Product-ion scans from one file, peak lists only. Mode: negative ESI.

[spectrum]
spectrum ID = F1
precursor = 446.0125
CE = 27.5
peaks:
m/z:59.0138, height:204
m/z:61.9883, height:999
m/z:159.0149, height:121
m/z:160.0163, height:70
m/z:161.0121, height:92
m/z:161.9894, height:223
m/z:204.0000, height:60
m/z:302.0276, height:92
m/z:303.0242, height:136
m/z:303.9996, height:554
m/z:304.0279, height:81
m/z:304.9991, height:65

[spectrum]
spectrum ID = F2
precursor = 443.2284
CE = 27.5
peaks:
m/z:59.0152, height:39
m/z:71.0110, height:45
m/z:71.0154, height:111
m/z:96.9620, height:128
m/z:115.0058, height:99
m/z:125.0992, height:36
m/z:127.1148, height:57
m/z:171.1024, height:70
m/z:201.1130, height:556
m/z:297.2052, height:33
m/z:327.2173, height:999
m/z:328.2206, height:85

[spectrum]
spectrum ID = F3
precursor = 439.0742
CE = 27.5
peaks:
m/z:78.9590, height:123
m/z:96.9601, height:999
m/z:96.9696, height:269

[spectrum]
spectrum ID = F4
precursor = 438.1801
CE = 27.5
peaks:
m/z:61.9883, height:999
m/z:64.9712, height:31
m/z:253.1370, height:37

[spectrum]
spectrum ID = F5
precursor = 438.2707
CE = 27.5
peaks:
m/z:61.9883, height:999
m/z:96.9601, height:50

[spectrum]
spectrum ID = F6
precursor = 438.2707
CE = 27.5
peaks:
m/z:61.9883, height:999
m/z:96.9601, height:50

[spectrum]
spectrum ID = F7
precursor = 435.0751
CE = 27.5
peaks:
m/z:79.9573, height:49
m/z:96.9600, height:999
m/z:435.0745, height:263

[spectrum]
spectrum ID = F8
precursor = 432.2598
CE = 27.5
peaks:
m/z:61.9883, height:999

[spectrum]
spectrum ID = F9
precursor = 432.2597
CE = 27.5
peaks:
m/z:61.9883, height:999

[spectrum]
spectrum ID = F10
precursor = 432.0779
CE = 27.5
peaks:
m/z:61.9883, height:999
m/z:175.0246, height:110

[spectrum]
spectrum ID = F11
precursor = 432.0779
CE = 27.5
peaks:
m/z:61.9883, height:999
m/z:115.0038, height:50
m/z:155.1080, height:41
m/z:156.1107, height:31
m/z:175.0246, height:92
m/z:199.0976, height:50
m/z:200.1008, height:44

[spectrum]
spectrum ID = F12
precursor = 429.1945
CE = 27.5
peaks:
m/z:99.9258, height:56
m/z:100.9336, height:71
m/z:115.9207, height:999
m/z:116.9208, height:49
m/z:116.9286, height:68
m/z:172.9545, height:55
m/z:429.1944, height:58

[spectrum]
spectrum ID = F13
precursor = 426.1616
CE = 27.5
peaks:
m/z:59.0138, height:186
m/z:61.9883, height:999

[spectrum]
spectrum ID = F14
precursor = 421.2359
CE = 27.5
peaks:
m/z:59.0138, height:288
m/z:61.9882, height:706
m/z:71.0135, height:189
m/z:71.0649, height:307
m/z:111.8623, height:157
m/z:121.0296, height:208
m/z:125.0968, height:188
m/z:233.1549, height:855
m/z:251.1644, height:225
m/z:318.9872, height:210
m/z:403.2483, height:999
m/z:404.2526, height:184

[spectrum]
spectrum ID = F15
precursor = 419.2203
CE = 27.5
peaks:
m/z:59.0137, height:816
m/z:61.9883, height:999
m/z:78.9587, height:360
m/z:96.9596, height:237
m/z:123.9941, height:202
m/z:217.1491, height:201
m/z:228.7384, height:206
m/z:357.2717, height:209

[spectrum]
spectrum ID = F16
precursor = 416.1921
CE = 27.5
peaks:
m/z:61.9883, height:36
m/z:72.0091, height:94
m/z:147.0451, height:335
m/z:164.0716, height:999
m/z:165.0751, height:43

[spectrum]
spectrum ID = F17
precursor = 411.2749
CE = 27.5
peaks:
m/z:59.0138, height:999

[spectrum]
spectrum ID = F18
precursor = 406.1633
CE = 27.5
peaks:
m/z:61.9882, height:999

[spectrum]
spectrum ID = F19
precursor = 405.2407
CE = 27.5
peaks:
m/z:59.0137, height:376
m/z:61.9882, height:999
m/z:91.1080, height:108
m/z:121.0517, height:110
m/z:169.0835, height:101
m/z:243.9508, height:116
m/z:245.8154, height:114
m/z:299.9505, height:123
m/z:360.9822, height:115

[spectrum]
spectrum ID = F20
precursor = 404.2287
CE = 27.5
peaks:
m/z:61.9883, height:999

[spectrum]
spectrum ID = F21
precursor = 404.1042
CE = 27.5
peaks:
m/z:61.9883, height:999

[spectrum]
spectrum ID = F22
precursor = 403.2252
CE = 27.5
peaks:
m/z:59.0138, height:257
m/z:61.9884, height:999
m/z:78.9591, height:159
m/z:90.9693, height:123
m/z:144.1839, height:110
m/z:152.9955, height:242
m/z:207.8716, height:125
m/z:289.7911, height:110

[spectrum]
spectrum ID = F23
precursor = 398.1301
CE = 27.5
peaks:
m/z:59.0138, height:176
m/z:61.9883, height:999
m/z:71.0138, height:35
m/z:96.9601, height:182
m/z:249.1343, height:37

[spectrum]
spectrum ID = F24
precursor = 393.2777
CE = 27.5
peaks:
m/z:61.9882, height:609
m/z:70.9889, height:999
m/z:93.9361, height:543
m/z:108.1048, height:541
m/z:383.9914, height:443

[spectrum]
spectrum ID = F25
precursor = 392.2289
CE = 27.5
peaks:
m/z:59.0137, height:85
m/z:61.9883, height:999

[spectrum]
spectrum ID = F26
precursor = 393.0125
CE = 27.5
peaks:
m/z:59.0138, height:54
m/z:96.9601, height:999
m/z:115.0037, height:48
m/z:133.0142, height:188
m/z:135.0453, height:38
m/z:179.0350, height:45

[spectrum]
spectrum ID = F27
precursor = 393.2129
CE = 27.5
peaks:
m/z:59.0138, height:999
m/z:61.9883, height:136

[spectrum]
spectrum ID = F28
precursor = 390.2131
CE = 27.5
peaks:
m/z:59.0137, height:34
m/z:61.9883, height:999
m/z:71.0138, height:122
m/z:115.0037, height:45
m/z:133.0144, height:32
m/z:133.0294, height:61
m/z:134.0379, height:87
m/z:135.0446, height:31
m/z:177.0191, height:36
m/z:178.0267, height:67
m/z:179.0312, height:47
m/z:275.0924, height:104

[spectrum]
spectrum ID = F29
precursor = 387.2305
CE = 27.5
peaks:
m/z:51.9382, height:584
m/z:59.0138, height:811
m/z:61.9883, height:999
m/z:125.9252, height:684
m/z:251.8637, height:582
m/z:273.0571, height:655

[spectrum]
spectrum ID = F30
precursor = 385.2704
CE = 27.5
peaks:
m/z:61.9883, height:999

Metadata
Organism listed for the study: Solanum nigrum
Instrument: Q Exactive
Study: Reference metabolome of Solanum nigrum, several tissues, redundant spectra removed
